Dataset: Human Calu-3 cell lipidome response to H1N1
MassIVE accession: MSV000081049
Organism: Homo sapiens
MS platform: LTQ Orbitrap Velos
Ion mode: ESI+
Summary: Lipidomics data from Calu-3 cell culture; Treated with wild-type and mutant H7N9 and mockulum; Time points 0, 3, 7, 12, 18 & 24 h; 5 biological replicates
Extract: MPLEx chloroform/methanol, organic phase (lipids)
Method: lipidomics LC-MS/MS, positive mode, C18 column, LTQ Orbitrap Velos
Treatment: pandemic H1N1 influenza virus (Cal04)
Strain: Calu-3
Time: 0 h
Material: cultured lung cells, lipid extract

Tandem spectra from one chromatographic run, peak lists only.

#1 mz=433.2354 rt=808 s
{"mzs": [209.0416,210.8902,279.1913,318.9110,320.9199,322.9012,375.2880,376.1656,377.2123,378.2251,415.3218], "intensities": [4,5,2,4,43,29,4,24,100,1,2]}

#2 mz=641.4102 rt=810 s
{"mzs": [267.0029,367.2831,426.9173,458.8797,488.4897,531.1815,543.1351,567.5127,585.1591,598.3549,623.5208,624.3847,625.3890,632.6176], "intensities": [30,20,25,22,34,77,32,18,69,32,100,31,33,28]}

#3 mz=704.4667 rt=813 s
{"mzs": [509.3324,510.2728,531.4125,545.3347,562.1074,611.0290,644.1006,645.2391,668.4796,669.5667,686.3530,687.5042,692.1936,695.2545], "intensities": [17,100,8,17,7,9,16,15,15,14,19,41,8,8]}

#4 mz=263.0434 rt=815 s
{"mzs": [135.1382,137.0443,149.0224,151.0381,165.1499,173.0404,177.1563,179.1687,183.0337,217.2087,221.1270,235.1254,245.2133,246.2642], "intensities": [3,9,11,7,3,2,7,4,12,23,14,1,100,8]}

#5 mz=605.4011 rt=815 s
{"mzs": [95.0844,97.0999,109.0998,111.1154,121.0995,123.1153,135.1150,137.1309,247.2393,265.2487,267.2649,549.1599,562.2361,563.2138], "intensities": [100,68,62,39,46,40,39,17,27,73,39,18,18,36]}

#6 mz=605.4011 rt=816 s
{"mzs": [265.1873,267.3346,481.4016,509.4316,529.2050,531.5432,532.2831,545.4797,546.3672,547.4025,549.1762,562.2455,563.3507,587.4321], "intensities": [14,5,3,7,3,5,4,9,23,100,10,9,3,5]}

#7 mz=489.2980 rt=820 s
{"mzs": [133.9752,205.9595,319.1011,320.1081,321.1108,359.1237,375.1653,376.1699,377.1728,429.4263,432.2341,432.6944,433.2352,458.2200], "intensities": [2,2,6,13,16,2,13,73,100,2,4,2,21,2]}

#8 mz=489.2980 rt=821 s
{"mzs": [375.1802,376.1688,377.1551,431.3961,432.2603,433.2401], "intensities": [1,6,11,3,31,100]}

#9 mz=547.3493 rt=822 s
{"mzs": [447.3407,475.2428,486.5105,487.3955,488.4665,491.4773,505.9534,509.1834,515.2585,528.5576,529.6031,530.4386,538.3799,538.9973], "intensities": [4,15,4,100,9,6,4,7,14,5,14,7,38,5]}

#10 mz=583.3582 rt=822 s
{"mzs": [91.9976,97.0748,141.0696,321.6535,375.1566,425.9327,440.7286,525.2448,543.2413], "intensities": [6,66,6,7,11,6,7,100,18]}

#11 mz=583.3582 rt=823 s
{"mzs": [320.1321,366.2784,375.1818,487.2576,497.3524,523.2550,525.2984,526.2396,527.4989,547.3506,551.8127,564.2986,565.4156,566.4087], "intensities": [2,3,3,6,4,3,100,2,4,2,2,2,15,7]}

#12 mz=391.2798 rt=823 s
{"mzs": [113.1082,148.9823,167.0536,213.0394,261.1966,279.1821,327.2811,328.8839,335.2115,336.0792,345.3189,356.4044,373.3854,374.3340], "intensities": [25,100,18,4,32,95,4,5,27,6,5,4,29,5]}

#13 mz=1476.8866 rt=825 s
{"mzs": [547.3580,660.9398,832.1682,875.6414,968.5186,988.6475,1037.7104,1128.2865,1200.4937,1346.5106,1391.7231,1412.0551,1440.6656,1446.1252], "intensities": [43,20,60,65,57,100,76,47,62,36,85,76,69,64]}

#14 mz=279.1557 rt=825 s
{"mzs": [93.0689,95.0843,107.0839,109.0998,119.0841,121.0992,123.1151,135.1147,149.0212,149.1319,161.0577,201.0435,219.0534,261.2166], "intensities": [3,13,4,8,3,4,4,5,100,3,3,13,7,4]}

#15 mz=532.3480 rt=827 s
{"mzs": [319.1051,375.1668,431.2283,487.2899,532.3461], "intensities": [6,100,62,17,2]}

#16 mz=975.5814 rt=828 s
{"mzs": [263.0396,319.1052,320.1094,321.1120,375.1664,376.1705,377.1728,431.2282,432.2316,433.2354,487.2910,488.2939,489.2950,504.3112], "intensities": [2,13,11,3,95,100,34,29,36,17,1,6,3,1]}

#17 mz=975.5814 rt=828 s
{"mzs": [263.0002,264.0220,319.1494,320.0685,321.0491,375.1575,376.1624,377.1888,431.2384,432.2308,433.2606,487.3149,488.2961,489.2931], "intensities": [6,3,9,7,2,50,48,17,32,42,19,62,100,55]}

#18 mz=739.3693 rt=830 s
{"mzs": [253.1231,316.7661,406.4599,531.3895,533.2135,545.4408,636.7820,664.8232,678.9869,682.4048,695.3677,707.4460,720.5116,721.4657], "intensities": [20,15,20,55,18,98,18,31,29,17,35,20,26,100]}

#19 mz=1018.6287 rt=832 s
{"mzs": [531.2972,532.2441,617.3619,650.2919,679.2456,733.4380,929.6538,958.0333,961.6044,975.6160,1000.4880], "intensities": [99,100,1,1,2,2,4,1,2,2,2]}

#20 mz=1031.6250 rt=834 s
{"mzs": [133.0835,375.1538,510.0137,529.1795,531.2534,554.9758,633.4639,706.9554,918.3322,919.3653,920.3694,975.4288,976.4274,1001.2671], "intensities": [6,5,4,6,8,4,4,4,6,30,8,100,38,5]}

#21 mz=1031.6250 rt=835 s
{"mzs": [397.3542,529.2978,531.5190,919.4845,957.5455,971.4545,974.5476,975.5070,976.5388,1012.7346,1013.6718,1014.7603,1019.8490,1031.6134], "intensities": [5,5,4,11,6,4,49,100,28,4,33,14,6,10]}

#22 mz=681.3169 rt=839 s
{"mzs": [195.0161,342.3196,376.8935,397.1072,458.3538,463.4202,535.4765,553.3331,621.6147,632.9012,658.8243,662.5394,663.5905,672.5800], "intensities": [100,3,2,7,3,3,3,3,5,3,4,3,4,3]}

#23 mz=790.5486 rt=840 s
{"mzs": [406.7036,510.1584,526.1345,531.4655,547.2791,600.5603,605.5476,606.9984,661.3201,692.5862,713.2008,746.3077,772.5277,773.4640], "intensities": [2,3,2,2,4,3,100,2,2,2,3,3,12,7]}

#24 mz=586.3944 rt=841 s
{"mzs": [309.2393,431.3350,487.3810,525.3644,526.3661,527.3999,528.3434,530.3113,531.2548,545.2449,547.2966,568.7695,569.5237,577.0154], "intensities": [9,15,75,94,100,24,11,8,12,63,10,67,39,15]}

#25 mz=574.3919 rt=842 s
{"mzs": [314.0859,431.2094,444.3604,487.3520,488.3858,489.3405,516.5623,518.2070,532.6229,539.4863,547.2067,556.4903,557.4205,574.3858], "intensities": [2,9,2,100,8,2,2,2,2,2,9,6,12,5]}

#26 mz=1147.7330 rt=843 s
{"mzs": [356.0264,531.2649,548.3843,617.3861,643.6504,661.4480,695.4902,1059.6285,1060.6873,1091.8810,1120.6154,1129.6873], "intensities": [13,32,45,28,100,16,45,24,56,56,17,57]}

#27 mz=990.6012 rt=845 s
{"mzs": [503.0176,504.2930,691.4252,695.1534,779.6814,849.4375,869.5294,881.6986,897.5662,903.6593,930.5153,940.1561,946.6844,972.7552], "intensities": [22,23,33,21,45,30,29,21,37,72,32,34,26,100]}

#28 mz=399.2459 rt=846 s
{"mzs": [91.0529,95.0846,98.9830,101.0584,101.0949,111.0425,124.9981,129.0529,143.0084,193.1013,199.0700,217.0985,299.1581,375.1502], "intensities": [5,3,85,10,41,12,34,3,66,3,100,3,3,4]}

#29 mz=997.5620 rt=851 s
{"mzs": [111.8856,194.7963,287.0639,346.3141,375.1503,407.1303,431.2142,432.2024,441.4707,509.2707,510.2737,511.2776,531.2505], "intensities": [5,5,5,4,13,5,7,5,4,68,100,63,7]}

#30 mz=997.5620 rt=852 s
{"mzs": [509.2859,510.2833,511.2846,512.0382], "intensities": [55,100,55,2]}
